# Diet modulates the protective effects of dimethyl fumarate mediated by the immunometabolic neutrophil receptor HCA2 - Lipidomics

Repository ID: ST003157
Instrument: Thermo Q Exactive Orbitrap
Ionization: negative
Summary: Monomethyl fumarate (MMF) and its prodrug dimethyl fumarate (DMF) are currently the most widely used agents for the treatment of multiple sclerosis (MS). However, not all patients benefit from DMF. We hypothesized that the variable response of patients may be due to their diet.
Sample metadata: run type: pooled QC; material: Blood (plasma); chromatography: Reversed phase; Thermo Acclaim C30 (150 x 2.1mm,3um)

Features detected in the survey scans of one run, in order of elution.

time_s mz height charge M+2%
761 714.511 1.8e5 - -
761 1078.545 1.8e5 - -
761 939.612 1.4e5 - -
764 942.569 5.2e5 1 -
764 743.608 4.4e5 1 -
764 871.620 3.9e5 1 -
764 1010.555 3.2e5 1 -
764 820.613 9.8e4 - -
767 1662.184 3.6e5 1 -
767 2242.471 3.2e5 1 92
767 1438.882 2.1e5 - -
767 794.533 2.0e5 - -
767 1730.172 2.0e5 - -
767 864.611 1.5e5 - -
767 1798.161 1.4e5 1 -
767 2379.452 1.3e5 - -
767 2310.450 1.3e5 - -
767 1585.941 1.1e5 - -
767 1685.243 1.1e5 - -
770 1647.234 4.0e5 1 -
770 820.549 3.2e5 1 -
770 832.715 2.5e5 - -
770 794.571 2.5e5 1 -
770 1144.238 2.3e5 - -
770 1514.148 2.0e5 - -
770 1715.222 2.0e5 1 -
770 756.557 1.8e5 - -
770 1782.198 1.8e5 1 -
770 1608.150 1.7e5 1 -
770 1591.238 1.6e5 - -
770 1030.555 1.5e5 - -
770 1572.036 1.4e5 - -
770 1144.745 1.4e5 - -
770 1572.544 1.3e5 - -
770 2450.794 1.3e5 - -
770 1617.256 1.1e5 - -
770 1660.234 1.0e5 - -
770 812.581 8.8e4 - -
774 914.612 5.8e5 1 -
774 2543.783 5.5e5 1 -
774 849.595 5.2e5 1 -
774 361.164 4.9e5 1 -
774 876.634 4.8e5 1 20
774 2611.768 3.6e5 1 -
774 1766.145 3.5e5 1 59
774 1540.168 3.1e5 1 -
774 773.533 3.0e5 1 -
774 982.598 2.7e5 1 -
774 894.620 2.6e5 1 -
774 1634.236 2.6e5 1 -
774 1678.169 2.6e5 1 67
774 992.551 2.4e5 1 -
774 962.569 2.2e5 1 -
774 2679.751 2.2e5 1 -
774 1834.128 2.1e5 1 86
774 917.586 2.0e5 1 -
774 1705.191 1.6e5 1 -
774 1637.202 1.6e5 1 -
774 1746.154 1.5e5 1 93
774 2690.717 1.5e5 1 -
774 1486.901 1.5e5 1 -
774 840.575 1.4e5 - -
774 1702.220 1.3e5 - -
774 916.568 1.2e5 - -
774 960.558 1.1e5 - -
774 1819.161 1.1e5 - -
774 2467.770 9.2e4 - -
774 986.577 9.0e4 - -
774 1727.213 8.5e4 - -
774 2603.763 7.9e4 - -
774 2621.744 7.4e4 - -
776 832.674 6.0e5 - -
776 870.623 5.6e5 - -
776 1779.243 5.1e5 1 54
776 2430.863 3.7e5 1 -
776 890.568 3.6e5 1 47
776 778.578 3.5e5 1 -
776 2498.845 2.9e5 1 -
776 1610.184 2.8e5 1 88
776 1703.223 2.5e5 1 -
776 2566.842 2.4e5 1 97
776 869.675 2.0e5 1 -
776 1770.202 1.9e5 1 -
776 2634.816 1.8e5 1 99
776 1131.604 1.6e5 1 -
776 1902.109 1.4e5 1 81
776 1773.175 1.3e5 1 -
776 1815.153 1.2e5 1 -
776 1199.591 1.1e5 - -
776 937.661 1.1e5 - -
776 2696.764 9.0e4 - -
776 1619.197 8.5e4 - -
776 1886.143 7.0e4 - -
779 1892.162 4.7e5 1 60
779 836.582 4.4e5 1 -
779 1847.228 3.2e5 1 49
779 2748.744 1.9e5 1 60
779 886.598 1.7e5 - -
779 1915.218 1.3e5 1 -
779 1838.193 1.3e5 1 -
779 1060.537 1.2e5 - -
779 1841.171 1.1e5 1 -
779 2816.726 1.0e5 1 -
779 1906.183 9.5e4 1 -
779 1909.157 8.4e4 - -
779 984.561 7.6e4 - -
783 1046.525 5.1e5 1 29
783 1114.513 4.2e5 1 30
783 438.098 3.7e5 - -
783 1050.586 2.2e5 1 -
783 1182.500 2.0e5 1 -
783 1250.485 1.3e5 1 -
783 944.619 7.9e4 - -
783 1031.560 7.4e4 - -
783 1883.133 6.2e4 - -
783 1976.163 5.8e4 - -
786 1059.622 3.8e5 1 18
786 908.640 3.2e5 1 22
786 1960.150 3.0e5 1 61
786 958.557 2.5e5 1 -
786 1026.544 2.3e5 1 50
786 2028.135 2.2e5 1 59
786 1118.573 2.0e5 1 -
786 1127.609 2.0e5 1 -
786 1186.563 1.4e5 1 -
786 2096.123 1.4e5 1 70
786 1053.560 1.4e5 1 -
786 1195.600 1.3e5 - -
786 985.574 1.3e5 - -
786 1098.542 1.0e5 - -
786 1983.201 8.8e4 1 -
786 2165.115 8.1e4 - -
786 1166.531 7.9e4 - -
786 1012.611 7.0e4 - -
786 1080.599 6.7e4 - -
789 780.638 5.1e5 1 -
789 1240.533 4.4e5 1 26
789 1308.520 2.7e5 1 -
789 1211.802 2.1e5 1 -
789 1376.507 1.8e5 1 -
789 1094.529 1.7e5 1 51
789 1548.878 1.2e5 1 -
789 1121.548 1.1e5 1 -
789 1254.551 1.1e5 1 -
789 1162.517 1.0e5 - -
789 1230.503 9.4e4 - -
789 1444.498 8.8e4 - -
789 1189.535 7.9e4 - -
789 1322.539 7.4e4 1 -
789 1318.474 6.9e4 - -
789 1580.473 4.9e4 - -
789 966.571 4.1e4 - -
791 1646.233 1.5e5 - -
791 1714.220 1.1e5 - -
791 928.571 1.1e5 - -
791 1782.205 9.9e4 - -
791 1165.796 9.7e4 - -
791 1850.194 7.6e4 1 -
791 1685.246 6.7e4 - -
791 1617.257 6.6e4 - -
791 1257.519 6.2e4 - -
791 1454.454 4.2e4 - -
791 1336.556 3.8e4 - -
791 1034.559 3.7e4 - -
791 896.640 3.6e4 - -
794 796.551 2.4e5 1 -
794 864.537 1.1e5 - -
794 932.526 8.9e4 - -
794 872.641 7.8e4 - -
794 771.577 6.3e4 - -
794 1004.554 6.3e4 1 -
794 1918.178 6.2e4 1 -
794 1076.607 4.9e4 - -
794 1808.225 3.8e4 1 -
794 1209.525 3.7e4 - -
797 994.602 6.0e5 1 21
797 769.625 5.6e5 1 12
797 798.604 5.3e5 1 -
797 1062.590 4.1e5 1 20
797 965.623 3.7e5 1 19
797 1130.578 2.8e5 - -
797 866.631 2.8e5 1 -
797 1033.610 2.5e5 1 18
797 950.614 2.5e5 1 24
797 844.551 1.7e5 1 -
797 790.601 1.6e5 - -
797 1101.598 1.6e5 1 -
797 1018.605 1.2e5 1 -
797 1169.587 1.2e5 1 -
797 868.611 1.1e5 - -
797 912.539 1.1e5 - -
797 1237.573 7.2e4 - -
797 1072.543 7.1e4 1 -
797 1132.586 6.7e4 - -
797 1086.592 6.6e4 1 -
797 1140.531 6.3e4 1 -
797 980.526 6.1e4 - -
797 819.620 5.8e4 - -
797 1052.552 5.8e4 - -
797 940.631 5.6e4 - -
797 916.583 5.6e4 - -
797 848.596 5.4e4 - -
797 792.597 5.4e4 - -
797 1120.543 5.3e4 - -
797 1268.565 4.3e4 - -
797 875.620 3.9e4 - -
797 934.616 3.8e4 - -
800 777.474 4.2e5 1 -
800 767.446 4.1e5 1 36
800 757.417 1.9e5 - -
800 878.408 1.5e5 - -
800 759.414 1.0e5 - -
800 868.379 7.2e4 - -
800 979.646 6.5e4 - -
800 649.542 5.1e4 - -
800 1188.528 4.0e4 - -
800 1276.506 3.7e4 1 -
802 812.547 2.7e5 1 13
802 880.535 1.2e5 1 -
802 948.523 1.1e5 1 -
802 1016.510 7.7e4 1 -
802 891.605 7.1e4 1 -
802 1154.580 5.3e4 - -
802 1084.496 4.5e4 - -
802 1305.564 4.4e4 - -
802 635.507 4.0e4 - -
802 975.582 3.8e4 - -
805 1468.895 4.9e5 1 40
805 824.622 6.2e4 1 -
805 881.681 4.7e4 - -
807 838.601 3.9e5 1 -
807 1456.895 2.0e5 1 35
807 868.649 2.0e5 - -
807 722.517 1.2e5 1 -
807 1381.864 1.2e5 1 30
807 906.589 7.9e4 1 -
807 1536.881 7.4e4 1 -
807 940.686 7.2e4 1 -
807 790.579 6.1e4 1 -
807 934.661 3.8e4 1 -
809 842.633 3.6e5 1 25
809 869.652 2.7e5 1 -
809 1494.911 1.9e5 1 45
809 920.650 1.9e5 1 22
809 512.802 9.4e4 - -
809 1449.852 5.7e4 1 41
809 988.637 5.5e4 - -
809 896.688 5.3e4 - -
809 974.577 5.2e4 - -
811 812.586 7.6e4 1 -
811 676.400 4.8e4 - -
811 720.395 4.6e4 - -
811 675.397 4.1e4 - -
813 786.571 2.5e5 1 -
813 529.465 1.4e5 1 -
813 665.368 6.1e4 1 -
813 894.666 6.1e4 1 -
813 916.652 5.5e4 1 44
813 525.434 4.6e4 - -
813 854.557 4.1e4 1 -
813 612.561 4.0e4 - -
817 764.564 9.2e4 1 -
817 988.736 3.9e4 1 -
818 1198.566 1.9e5 1 22
818 1131.581 1.5e5 - -
818 1266.552 1.3e5 1 -
818 1334.540 1.0e5 1 -
818 1034.741 8.4e4 1 23
818 1402.528 7.2e4 1 27
818 802.490 5.8e4 1 -
818 1066.566 5.6e4 1 -
818 1470.516 4.9e4 1 -
818 1212.583 4.5e4 1 -
818 1134.554 4.0e4 1 -
818 1256.522 3.9e4 - -
818 1538.505 3.7e4 1 -
821 862.601 6.1e5 1 -
821 609.561 5.1e5 1 8
821 563.555 2.4e5 1 8
821 626.551 2.0e5 1 -
821 930.590 1.3e5 1 16
821 599.532 1.2e5 1 37
821 998.578 7.9e4 1 -
821 794.575 7.1e4 1 -
821 805.648 4.5e4 - -
821 800.612 4.0e4 - -
824 870.626 1.0e5 1 -
824 896.642 4.0e4 - -
824 1355.847 4.0e4 1 -
826 875.690 3.2e5 1 18
826 890.633 2.5e5 1 -
826 972.561 1.0e5 1 23
826 1183.603 9.4e4 1 -
826 1040.549 7.3e4 1 -
826 1251.589 6.9e4 1 -
826 943.678 6.8e4 1 -
826 1108.537 5.4e4 1 -
826 1319.579 5.1e4 1 -
826 958.620 4.3e4 1 -
826 1387.570 4.0e4 1 -
826 1176.524 3.9e4 - -
828 826.646 5.0e5 1 14
828 979.640 3.1e5 1 18
828 780.640 3.0e5 1 18
828 904.573 2.0e5 1 -
828 1115.615 1.4e5 1 21
828 816.617 1.0e5 - -
828 1646.980 8.6e4 1 35
828 636.597 7.1e4 1 -
828 894.628 5.6e4 1 -
828 1387.873 5.3e4 1 -
828 682.602 4.7e4 - -
828 994.908 4.2e4 2 -
828 1387.562 3.7e4 1 -
830 911.652 5.3e5 1 17
830 1604.869 5.2e5 1 38
830 783.642 3.6e5 1 15
830 1672.858 2.3e5 1 45
830 1047.628 2.2e5 1 20
830 754.579 1.5e5 1 -
830 1503.389 7.8e4 1 -
830 1503.892 6.7e4 2 -
830 1537.382 6.5e4 1 -
830 1550.896 6.3e4 1 35
830 1571.373 6.3e4 1 -
830 762.569 5.6e4 - -
830 1571.881 5.5e4 - -
830 1605.370 5.4e4 - -
830 1510.904 4.7e4 1 -
830 989.596 4.3e4 - -
833 610.581 2.5e5 1 11
833 667.516 2.4e5 - -
833 857.680 2.3e5 1 12
833 956.671 2.1e5 1 20
833 878.653 1.9e5 1 47
833 656.587 1.6e5 1 -
833 1008.723 1.5e5 1 23
833 905.673 1.3e5 1 -
833 1469.399 8.9e4 1 -
833 1740.845 8.7e4 1 40
833 962.721 6.7e4 1 -
833 925.668 6.4e4 1 -
833 960.914 6.3e4 2 -
833 926.919 5.9e4 2 -
833 1024.660 5.7e4 1 -
833 1469.089 5.5e4 1 -
833 673.577 4.8e4 - -
833 646.558 4.8e4 - -
833 932.709 4.6e4 - -
833 1522.813 4.5e4 1 -
833 993.655 4.3e4 1 -
833 1808.832 4.1e4 1 -
833 1076.711 3.9e4 - -
833 1061.642 3.9e4 - -
833 1136.863 3.8e4 - -
833 1028.903 3.6e4 2 -
835 892.925 5.3e4 2 -
837 1452.900 9.4e4 1 45
837 1219.811 4.3e4 1 -
840 788.586 3.0e5 1 20
840 1500.922 2.0e5 1 41
840 849.675 1.6e5 1 18
840 820.613 1.2e5 1 17
840 734.500 1.2e5 - -
840 914.557 8.1e4 1 -
840 982.545 6.8e4 1 -
840 1050.532 5.2e4 1 -
840 896.586 5.0e4 1 -
840 856.573 4.6e4 1 -
840 790.545 4.1e4 1 -
841 828.598 2.2e5 - -
841 846.569 1.5e5 1 -
841 918.665 8.8e4 1 -
841 874.681 5.2e4 - -
844 864.617 1.3e5 1 -
844 766.580 1.1e5 1 -
844 1265.817 8.0e4 1 37
844 820.554 3.9e4 1 -
844 665.507 3.7e4 - -
845 862.669 3.8e5 1 14
845 868.649 2.4e5 - -
845 752.565 1.8e5 1 -
845 930.657 1.2e5 1 -
845 852.638 1.1e5 1 43
845 998.645 4.1e4 1 -
847 1021.616 8.1e4 1 -
849 757.626 1.2e5 1 13
849 1157.592 5.3e4 1 -
849 662.613 4.8e4 - -
849 892.459 4.1e4 - -
849 1178.785 4.0e4 1 -
850 812.586 2.6e5 1 18
850 829.603 2.1e5 - -
850 914.616 2.0e5 1 12
850 1006.543 1.5e5 1 22
850 982.604 1.3e5 1 17
850 953.628 1.2e5 1 13
850 1050.592 9.7e4 1 19
850 1074.531 9.1e4 1 25
850 1142.518 7.4e4 1 29
